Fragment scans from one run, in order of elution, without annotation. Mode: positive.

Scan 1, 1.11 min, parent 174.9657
106.9989 (100), 116.0038 (47), 117.0791 (13), 125.0125 (20), 132.0031 (13), 137.0022 (62), 146.0057 (46), 147.0041 (13), 156.9622 (22), 158.0053 (15)

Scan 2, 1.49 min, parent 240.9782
76.0555 (11), 105.0762 (11), 150.9530 (8), 162.9726 (100), 170.0632 (9), 180.9844 (47), 192.9764 (9), 198.9976 (12), 202.0301 (9), 217.9597 (9)

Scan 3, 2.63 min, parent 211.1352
125.9852 (21), 135.0559 (100), 138.1312 (20), 141.0673 (24), 155.1585 (24), 168.9239 (21), 168.9921 (20), 171.1654 (20), 183.1491 (32), 184.1166 (20)

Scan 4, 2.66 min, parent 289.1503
122.9837 (60), 146.9958 (73), 183.1512 (77), 211.0960 (68), 221.1063 (67), 243.1113 (88), 244.1180 (64), 273.2191 (60), 287.0945 (100), 287.1459 (71)

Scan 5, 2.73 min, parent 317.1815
129.0448 (47), 148.0497 (43), 162.9760 (100), 166.0177 (40), 181.0482 (40), 229.0969 (48), 237.0302 (45), 239.0949 (41), 240.9871 (55), 315.2237 (63)

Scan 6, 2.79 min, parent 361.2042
103.0661 (63), 105.0694 (100), 119.0709 (63), 151.0973 (66), 211.0745 (63), 243.1146 (64), 244.0216 (78), 316.0456 (72), 344.2005 (65), 359.1677 (67)

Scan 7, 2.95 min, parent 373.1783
105.0696 (30), 124.1185 (27), 159.0925 (31), 162.0917 (29), 166.0919 (29), 241.1004 (30), 271.0399 (30), 294.0628 (29), 329.1546 (28), 371.1837 (100)

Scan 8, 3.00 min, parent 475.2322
131.0830 (27), 183.1072 (27), 227.1240 (44), 245.1299 (28), 315.1410 (100), 317.1727 (26), 359.1664 (45), 473.2031 (57), 473.2503 (51), 473.2935 (44)

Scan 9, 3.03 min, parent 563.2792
227.1261 (100), 235.0606 (43), 271.1554 (97), 305.0824 (44), 315.1436 (55), 359.1698 (80), 403.1924 (78), 417.2181 (48), 440.1989 (44), 561.2332 (59)

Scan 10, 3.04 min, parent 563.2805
227.1278 (49), 228.1249 (36), 271.1513 (67), 315.1432 (49), 359.1729 (100), 360.1719 (34), 403.1963 (81), 447.2225 (51), 561.2717 (38), 561.3403 (46)

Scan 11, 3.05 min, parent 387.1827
105.0692 (64), 129.0718 (38), 149.0273 (45), 254.0925 (55), 269.0936 (53), 285.1486 (78), 289.9308 (36), 302.1477 (35), 343.1503 (100), 380.8881 (37)

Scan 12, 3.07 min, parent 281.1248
101.9518 (36), 105.0722 (49), 133.0870 (35), 149.0273 (44), 169.1198 (34), 206.1245 (37), 226.0950 (35), 245.1584 (33), 261.1480 (37), 279.1928 (100)

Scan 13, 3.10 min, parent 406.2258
105.0706 (80), 117.0901 (100), 161.1166 (88), 188.0521 (60), 373.1987 (63), 390.2440 (97), 403.2480 (65), 403.2769 (85), 404.2321 (78), 404.2639 (82)

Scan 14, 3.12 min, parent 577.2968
227.1230 (51), 241.1402 (37), 285.1676 (61), 303.1746 (30), 315.1451 (49), 359.1672 (52), 373.1882 (100), 403.1942 (32), 417.2070 (48), 575.3031 (37)

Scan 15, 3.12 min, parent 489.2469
181.0908 (29), 183.0989 (34), 199.1474 (23), 241.1411 (51), 245.1371 (41), 329.1630 (100), 355.1605 (29), 373.1825 (45), 374.1888 (29), 487.1862 (24)

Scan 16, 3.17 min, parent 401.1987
128.0610 (61), 137.0470 (62), 188.0533 (100), 219.0952 (61), 226.1183 (75), 229.1392 (62), 337.0999 (69), 360.2316 (63), 398.1532 (63), 399.2151 (84)

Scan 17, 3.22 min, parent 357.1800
109.0653 (82), 146.0585 (62), 157.1058 (64), 161.1050 (58), 161.1288 (92), 231.1016 (78), 283.0640 (53), 339.1968 (76), 355.1846 (67), 355.2101 (100)

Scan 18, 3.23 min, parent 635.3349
111.0594 (52), 285.1704 (73), 332.0973 (53), 337.0959 (53), 373.1904 (89), 374.1845 (67), 386.2164 (52), 417.2141 (100), 431.2264 (61), 633.3626 (72)

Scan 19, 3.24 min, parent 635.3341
147.0461 (86), 262.2228 (74), 329.1604 (78), 349.0788 (74), 373.1796 (87), 378.0765 (82), 388.1466 (75), 417.2164 (97), 431.2236 (100), 571.7200 (78)

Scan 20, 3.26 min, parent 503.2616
158.0601 (93), 183.1008 (78), 206.0527 (87), 219.0392 (100), 239.0690 (78), 281.0892 (82), 283.1117 (82), 325.2305 (82), 387.2001 (94), 501.3074 (91)

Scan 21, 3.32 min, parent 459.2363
207.1772 (55), 221.1564 (57), 256.1383 (55), 304.1585 (58), 322.1083 (55), 343.1766 (100), 373.2163 (74), 380.0143 (68), 389.3557 (66), 424.7240 (58)

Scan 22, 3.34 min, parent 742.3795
105.0824 (100), 324.1443 (77), 371.1202 (77), 391.2104 (82), 491.6701 (93), 564.2360 (78), 618.6469 (77), 687.5125 (80), 740.4080 (82), 740.4788 (81)

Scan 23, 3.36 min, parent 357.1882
157.0836 (17), 237.1500 (17), 238.1718 (23), 321.1772 (30), 339.1901 (22), 339.2559 (19), 340.2170 (21), 355.0938 (18), 355.1898 (100), 355.2502 (18)

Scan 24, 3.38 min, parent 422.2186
182.0613 (21), 268.1022 (41), 336.1810 (32), 354.1900 (51), 372.1993 (61), 387.2139 (26), 404.2282 (100), 405.2282 (35), 406.2234 (24), 419.2428 (37)

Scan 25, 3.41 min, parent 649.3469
257.1147 (66), 291.1596 (74), 373.1841 (91), 431.2336 (98), 458.0460 (68), 475.2476 (85), 485.2006 (100), 489.2752 (70), 603.3381 (70), 647.2634 (70)

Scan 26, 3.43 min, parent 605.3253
281.1266 (59), 299.1869 (71), 329.1591 (76), 343.2047 (72), 445.2459 (93), 515.9990 (62), 550.7355 (60), 602.2656 (68), 602.3796 (62), 603.3682 (100)

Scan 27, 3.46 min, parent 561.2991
202.1036 (68), 334.1970 (58), 343.1694 (100), 343.3368 (69), 387.1906 (97), 398.7553 (60), 445.2416 (84), 517.3373 (63), 559.1902 (66), 559.3262 (81)

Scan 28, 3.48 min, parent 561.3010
133.0730 (88), 145.1073 (80), 175.9135 (67), 213.0392 (100), 241.1387 (70), 299.1980 (96), 338.0903 (76), 343.1750 (94), 352.9659 (72), 387.1964 (76)

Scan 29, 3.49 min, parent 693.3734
303.2289 (57), 357.2086 (75), 358.2081 (72), 374.1932 (66), 390.2734 (54), 401.2493 (67), 475.2611 (100), 570.2174 (57), 609.3103 (59), 652.7822 (55)

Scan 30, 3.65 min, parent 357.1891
137.0587 (39), 199.0511 (39), 218.0804 (56), 276.1299 (46), 277.1805 (50), 281.1728 (41), 337.1699 (39), 341.2125 (85), 355.1329 (55), 355.1899 (100)

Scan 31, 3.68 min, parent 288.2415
82.9976 (22), 106.0878 (90), 188.0811 (24), 195.0905 (27), 227.2028 (100), 240.1973 (23), 248.1401 (28), 270.2444 (39), 285.0750 (22), 286.3049 (24)

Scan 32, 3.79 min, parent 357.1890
135.0920 (33), 156.8691 (33), 191.0815 (31), 198.1421 (32), 277.0829 (31), 288.9210 (33), 339.1922 (31), 341.0835 (44), 341.2135 (63), 355.1874 (100)

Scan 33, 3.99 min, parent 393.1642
107.0584 (17), 193.0810 (38), 205.0799 (42), 219.1386 (18), 247.1282 (38), 316.1901 (19), 337.1276 (28), 357.2079 (100), 358.2057 (29), 391.1634 (18)

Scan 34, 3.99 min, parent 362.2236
67.9289 (67), 109.0633 (67), 178.1010 (70), 191.1449 (68), 197.9741 (68), 228.9645 (70), 237.1161 (71), 295.8235 (88), 343.2381 (88), 360.2217 (100)

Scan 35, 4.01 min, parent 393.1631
149.0242 (15), 193.0867 (16), 195.0875 (17), 205.0862 (19), 247.2845 (14), 305.1335 (17), 357.2056 (100), 359.2213 (23), 373.1671 (24), 391.1638 (17)

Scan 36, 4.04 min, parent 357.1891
176.1300 (58), 177.1696 (57), 193.0314 (58), 195.1193 (92), 215.1068 (53), 230.0949 (51), 299.1964 (63), 314.1598 (55), 337.1102 (53), 355.1861 (100)

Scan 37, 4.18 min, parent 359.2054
105.0814 (12), 145.0983 (13), 157.1013 (10), 207.1492 (10), 258.8859 (9), 286.0978 (9), 297.0687 (9), 313.2515 (9), 339.1920 (10), 357.2036 (100)

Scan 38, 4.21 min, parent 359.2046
213.9441 (8), 222.9393 (9), 230.9718 (8), 242.1227 (8), 297.9053 (8), 303.2399 (9), 343.2256 (8), 344.2285 (10), 349.1964 (8), 357.2053 (100)

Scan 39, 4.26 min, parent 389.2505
149.0231 (93), 215.1625 (69), 277.2173 (87), 299.1360 (60), 314.1884 (62), 315.1805 (73), 345.1699 (100), 357.2028 (61), 387.2005 (73), 387.2792 (78)

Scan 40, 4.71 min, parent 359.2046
149.0239 (22), 155.1043 (21), 196.1193 (26), 230.1560 (21), 279.1775 (21), 285.0819 (22), 301.2183 (22), 333.1653 (22), 343.1422 (25), 357.1471 (100)

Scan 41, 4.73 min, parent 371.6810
121.0634 (41), 159.1209 (25), 243.0601 (47), 271.1424 (28), 291.1912 (100), 309.0980 (27), 309.1575 (26), 335.2221 (39), 344.1200 (26), 358.8623 (26)

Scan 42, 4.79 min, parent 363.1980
103.0520 (35), 105.0722 (34), 211.0661 (75), 229.0747 (36), 273.9085 (35), 317.2006 (55), 323.1241 (50), 342.1323 (38), 361.1684 (58), 361.2393 (100)

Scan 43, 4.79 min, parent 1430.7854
393.1475 (2), 726.4199 (100), 727.4208 (57), 728.4254 (23), 728.5808 (2), 729.4308 (7), 776.2127 (2)

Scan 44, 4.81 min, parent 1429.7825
726.4207 (100), 727.4219 (46), 728.4216 (21), 729.4288 (3)

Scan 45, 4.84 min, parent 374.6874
121.0673 (14), 209.0754 (8), 266.1419 (7), 335.1706 (8), 340.6576 (7), 358.9899 (8), 370.2026 (8), 371.6970 (54), 372.1996 (100), 372.6976 (53)

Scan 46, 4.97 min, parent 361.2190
159.1185 (13), 197.1127 (13), 267.1812 (13), 291.1627 (21), 308.0942 (14), 311.1059 (13), 349.7024 (13), 358.7601 (13), 359.1837 (14), 359.2220 (100)

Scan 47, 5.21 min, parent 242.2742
111.0280 (34), 113.0614 (33), 151.1144 (33), 162.9763 (100), 178.9999 (34), 187.0991 (35), 189.1195 (38), 196.0855 (42), 205.0514 (35), 232.0982 (36)

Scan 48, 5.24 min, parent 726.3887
239.9932 (50), 270.1560 (52), 316.1581 (56), 362.2133 (64), 387.1941 (62), 388.2056 (100), 503.1531 (56), 594.9424 (55), 639.0945 (50), 673.6950 (53)

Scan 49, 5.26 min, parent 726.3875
201.1543 (79), 385.2458 (100), 386.2498 (68), 387.1990 (97), 520.2484 (69), 556.2514 (75), 614.7426 (75), 625.8563 (67), 693.9522 (76), 713.9340 (79)

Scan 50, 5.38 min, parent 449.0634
134.0939 (19), 173.0369 (15), 188.0503 (20), 204.0778 (17), 219.0953 (15), 368.2118 (15), 413.1054 (100), 415.1028 (14), 416.1054 (19), 427.7610 (15)

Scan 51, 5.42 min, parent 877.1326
174.0418 (10), 413.1079 (18), 415.1044 (19), 449.0830 (100), 450.0858 (35), 451.0804 (72), 452.0865 (12), 453.0764 (13), 821.1044 (7), 822.4908 (6)

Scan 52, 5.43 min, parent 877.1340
355.1445 (12), 391.1257 (12), 413.1067 (37), 414.1070 (6), 415.1039 (11), 449.0840 (100), 450.0853 (29), 451.0810 (75), 452.0814 (18), 453.0813 (10)

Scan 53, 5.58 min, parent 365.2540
111.0436 (20), 165.0916 (19), 207.0978 (32), 213.0450 (19), 227.9572 (20), 229.9708 (20), 311.2280 (22), 327.2220 (25), 331.1980 (20), 347.2597 (100)

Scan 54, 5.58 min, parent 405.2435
207.0824 (11), 211.0567 (11), 298.8018 (10), 316.1525 (12), 325.1550 (10), 356.1776 (10), 370.8895 (11), 377.2024 (10), 387.2509 (100), 388.2557 (31)

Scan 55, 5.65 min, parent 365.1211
191.1915 (55), 225.0478 (51), 245.8685 (55), 299.8591 (56), 327.1976 (75), 329.2559 (75), 345.2115 (64), 347.2601 (58), 363.2410 (57), 363.2512 (100)

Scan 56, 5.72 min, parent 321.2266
100.9735 (21), 122.0629 (20), 163.1049 (36), 177.1253 (70), 207.0980 (43), 301.2148 (27), 303.2219 (22), 305.2008 (23), 318.2101 (20), 319.2235 (100)

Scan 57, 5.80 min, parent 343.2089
163.0766 (100), 164.0747 (16), 209.1505 (14), 220.9824 (14), 263.1259 (14), 285.7980 (16), 304.1697 (16), 325.2166 (32), 341.2092 (94), 341.2643 (24)

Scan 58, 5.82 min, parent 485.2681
54.9630 (53), 102.0704 (65), 221.1431 (100), 236.1455 (57), 336.2635 (53), 383.1590 (96), 424.1902 (75), 430.1067 (57), 442.1940 (97), 482.7788 (54)

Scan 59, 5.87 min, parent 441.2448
124.0808 (67), 265.1772 (65), 289.1449 (76), 337.2039 (71), 357.1611 (77), 371.1604 (84), 418.9276 (67), 438.2620 (100), 439.2824 (71), 439.3872 (72)

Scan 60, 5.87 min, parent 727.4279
134.1014 (81), 148.0085 (91), 262.9197 (78), 365.1367 (78), 427.2628 (81), 499.5034 (90), 646.7351 (79), 658.3730 (78), 658.6743 (88), 724.3193 (100)

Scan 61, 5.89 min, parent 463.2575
141.0530 (46), 155.1014 (40), 188.1085 (44), 244.9719 (41), 315.1308 (51), 415.2199 (43), 434.2229 (42), 460.2652 (96), 460.7709 (100), 461.2896 (66)

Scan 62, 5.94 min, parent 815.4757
109.0967 (92), 320.1617 (85), 353.3036 (80), 431.0323 (78), 474.6965 (100), 489.1013 (82), 516.3565 (89), 660.1529 (85), 701.3969 (83), 807.8654 (97)

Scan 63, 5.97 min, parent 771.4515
196.1445 (72), 309.2276 (71), 319.1964 (76), 340.9890 (68), 353.2403 (68), 573.3035 (99), 642.9113 (79), 713.7065 (85), 766.7277 (78), 767.5601 (100)

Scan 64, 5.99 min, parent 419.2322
212.1025 (28), 219.0486 (25), 295.1362 (24), 331.1646 (35), 335.1772 (24), 337.2033 (30), 343.2242 (30), 416.2431 (59), 416.7404 (100), 417.2382 (37)

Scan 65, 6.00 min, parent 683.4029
158.9651 (76), 186.0856 (100), 227.1403 (84), 313.3005 (78), 318.1704 (78), 343.2251 (88), 375.2000 (100), 479.1908 (78), 515.7913 (78), 591.8795 (79)

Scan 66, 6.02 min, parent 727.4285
284.1683 (64), 319.2256 (63), 343.2341 (100), 355.2140 (58), 357.2049 (62), 408.2187 (72), 640.2788 (60), 652.2246 (63), 681.3586 (65), 725.4984 (65)

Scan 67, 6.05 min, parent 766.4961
133.0663 (77), 151.0973 (64), 230.7387 (74), 335.1243 (100), 371.1738 (83), 447.0872 (68), 501.7838 (68), 601.8223 (64), 610.7907 (67), 692.0078 (72)

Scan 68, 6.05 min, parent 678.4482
133.0860 (72), 247.2035 (67), 319.1896 (64), 343.1599 (68), 349.2184 (70), 367.2462 (69), 428.1687 (63), 544.4705 (74), 597.3215 (100), 662.4649 (78)

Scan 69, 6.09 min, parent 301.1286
106.0720 (60), 131.0829 (56), 145.0976 (61), 173.0975 (55), 201.1593 (100), 211.1492 (57), 225.1551 (56), 260.1609 (57), 283.2003 (92), 299.1451 (60)

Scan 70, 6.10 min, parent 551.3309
95.0564 (70), 129.0265 (58), 139.0742 (95), 199.1032 (62), 216.0945 (84), 287.1470 (100), 353.2123 (78), 465.2354 (65), 492.4108 (74), 549.3359 (68)

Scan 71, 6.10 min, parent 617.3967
133.0851 (21), 150.0918 (12), 177.1121 (11), 221.1348 (10), 247.2010 (12), 291.2371 (9), 301.1403 (100), 302.1422 (50), 335.1242 (9), 337.2345 (57)

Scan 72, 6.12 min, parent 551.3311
171.0623 (47), 199.0976 (51), 235.1298 (100), 303.1443 (38), 353.2198 (40), 374.2430 (38), 425.2224 (38), 465.2452 (86), 481.2694 (36), 549.2679 (35)

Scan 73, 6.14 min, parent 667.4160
239.0965 (55), 257.1068 (80), 275.1186 (53), 335.1909 (49), 353.2011 (100), 354.2028 (27), 359.2171 (26), 371.2109 (65), 439.2344 (32), 535.3329 (26)

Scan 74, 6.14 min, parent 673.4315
189.1197 (16), 191.0642 (16), 233.1151 (15), 245.1163 (17), 246.1155 (17), 257.1142 (22), 341.2095 (18), 353.1946 (13), 359.2170 (100), 360.2231 (33)

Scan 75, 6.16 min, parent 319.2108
121.0686 (23), 220.8576 (19), 223.9833 (25), 263.2813 (19), 270.1920 (22), 284.2148 (29), 301.2170 (20), 317.0737 (22), 317.1176 (26), 317.2117 (100)

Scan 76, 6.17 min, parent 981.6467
239.0967 (48), 257.1078 (86), 275.1164 (38), 335.1893 (76), 353.1993 (89), 371.2105 (53), 439.2371 (38), 535.3295 (45), 667.4437 (100), 668.4498 (41)

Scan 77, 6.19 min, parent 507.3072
155.0677 (26), 171.0629 (38), 188.0555 (100), 239.0948 (38), 243.1143 (25), 259.1095 (29), 337.2322 (23), 421.2240 (42), 422.2217 (28), 505.3235 (22)

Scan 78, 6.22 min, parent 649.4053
149.0942 (6), 177.1260 (14), 235.1322 (20), 335.1899 (13), 337.2360 (100), 338.2405 (21), 353.2027 (25), 354.2011 (6), 371.2104 (12), 507.3000 (8)

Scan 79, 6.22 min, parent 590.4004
119.0863 (32), 177.0087 (32), 183.1369 (29), 247.2013 (58), 264.2388 (28), 279.2297 (41), 319.2226 (42), 415.3920 (35), 421.2540 (30), 573.4043 (100)

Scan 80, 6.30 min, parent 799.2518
447.0668 (69), 448.0710 (18), 449.0655 (50), 450.0691 (11), 451.0572 (16), 483.0449 (65), 484.0452 (21), 485.0405 (100), 486.0431 (19), 487.0390 (39)

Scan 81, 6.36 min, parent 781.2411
319.2248 (30), 447.0677 (67), 448.0711 (21), 449.0644 (65), 450.0679 (22), 483.0456 (85), 484.0471 (33), 485.0406 (100), 486.0432 (43), 487.0401 (39)

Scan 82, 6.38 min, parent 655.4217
207.1003 (70), 208.1019 (30), 209.1012 (8), 319.2253 (11), 337.2354 (100), 338.2400 (68), 339.2458 (13), 341.2070 (55), 342.2101 (11), 359.2133 (9)

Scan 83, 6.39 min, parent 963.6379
335.1906 (72), 341.2051 (28), 353.2011 (99), 354.2051 (26), 371.2130 (49), 372.2126 (19), 507.2983 (42), 631.4265 (29), 649.4349 (100), 650.4385 (48)

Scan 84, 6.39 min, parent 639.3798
170.9287 (17), 319.2195 (30), 320.2286 (18), 321.2319 (14), 337.2317 (20), 341.2065 (100), 342.2116 (42), 343.2449 (19), 389.1746 (16), 617.4308 (16)

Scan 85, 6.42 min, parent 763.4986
319.2280 (100), 337.2312 (69), 391.2753 (51), 453.2786 (69), 600.0079 (51), 651.4056 (81), 652.4150 (63), 698.2268 (52), 746.5289 (64), 760.1439 (54)

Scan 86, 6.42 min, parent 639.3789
228.0981 (16), 319.2338 (22), 320.2211 (31), 335.1880 (21), 341.2073 (100), 342.2099 (24), 359.2188 (17), 370.0592 (16), 599.2817 (16), 619.4496 (19)

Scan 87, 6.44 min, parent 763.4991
211.1327 (81), 442.5379 (76), 447.0699 (90), 454.2839 (79), 475.2605 (78), 483.0468 (100), 485.0496 (97), 553.3268 (90), 761.4034 (81), 761.5150 (94)

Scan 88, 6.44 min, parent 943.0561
389.1107 (9), 447.0691 (78), 448.0737 (18), 449.0663 (61), 450.0678 (9), 483.0453 (100), 484.0477 (18), 485.0427 (81), 486.0467 (27), 487.0416 (25)

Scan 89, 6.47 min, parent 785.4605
341.2022 (40), 447.0629 (49), 450.0672 (37), 483.0414 (51), 484.0491 (34), 485.0432 (100), 486.0461 (89), 487.0424 (74), 488.0488 (49), 637.3276 (41)

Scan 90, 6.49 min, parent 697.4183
144.9328 (35), 169.0838 (35), 189.1691 (37), 211.0632 (50), 235.1333 (54), 308.7794 (35), 313.1597 (37), 341.2068 (39), 385.1754 (100), 483.0522 (38)

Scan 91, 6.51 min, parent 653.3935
207.1005 (68), 320.2364 (27), 337.2365 (100), 338.2408 (84), 339.2294 (30), 341.2066 (52), 353.2037 (24), 359.2192 (25), 651.2847 (32), 651.4546 (29)

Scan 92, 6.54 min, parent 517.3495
144.0859 (70), 208.0888 (85), 231.0870 (85), 286.0606 (67), 371.1670 (79), 391.1025 (77), 413.1155 (71), 426.4827 (100), 463.0734 (71), 483.3872 (70)

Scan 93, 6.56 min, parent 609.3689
155.1018 (82), 255.2001 (67), 336.2275 (57), 422.2144 (62), 482.2369 (55), 509.2714 (72), 525.4963 (57), 606.3789 (100), 606.4278 (71), 607.3801 (96)

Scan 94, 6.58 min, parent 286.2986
90.0177 (26), 126.0953 (27), 127.1502 (27), 171.0768 (27), 215.1741 (26), 220.9345 (31), 251.1270 (39), 261.0158 (27), 284.1729 (38), 284.2912 (100)

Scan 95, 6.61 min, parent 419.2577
217.1162 (81), 265.1024 (53), 319.2170 (63), 335.2563 (47), 353.1935 (49), 371.2140 (100), 372.3591 (47), 373.1976 (59), 400.2742 (49), 416.3445 (50)

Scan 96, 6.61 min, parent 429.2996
163.1144 (81), 226.9462 (77), 227.9533 (87), 229.1629 (90), 258.1297 (79), 265.1478 (77), 358.7064 (95), 406.3016 (100), 426.2452 (77), 427.2843 (79)

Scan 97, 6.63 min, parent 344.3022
106.0860 (100), 139.0463 (21), 207.0999 (21), 247.0060 (20), 283.2586 (24), 297.2423 (19), 305.2427 (19), 326.3093 (34), 328.3106 (18), 329.6753 (19)

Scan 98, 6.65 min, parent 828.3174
366.3011 (44), 447.0669 (64), 449.0649 (47), 450.0697 (22), 483.0423 (100), 484.0486 (25), 485.0386 (78), 486.0369 (21), 487.0421 (29), 488.0445 (22)

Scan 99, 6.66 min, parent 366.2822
156.9884 (100), 157.0929 (84), 187.1155 (82), 199.1068 (82), 210.1152 (97), 211.1059 (84), 258.8112 (88), 296.0764 (88), 303.1837 (89), 363.1569 (86)

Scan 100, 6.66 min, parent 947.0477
447.0630 (64), 448.0628 (28), 449.0628 (46), 450.0678 (31), 451.0584 (12), 483.0411 (43), 484.0512 (41), 485.0392 (100), 486.0465 (29), 487.0340 (36)

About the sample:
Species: Cyanobacteria
Instrument: maXis
Preparation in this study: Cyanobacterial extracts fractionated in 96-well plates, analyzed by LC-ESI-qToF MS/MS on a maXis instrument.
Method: LC-ESI-qToF MS/MS, maXis
Data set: Cyanobacteria
Repository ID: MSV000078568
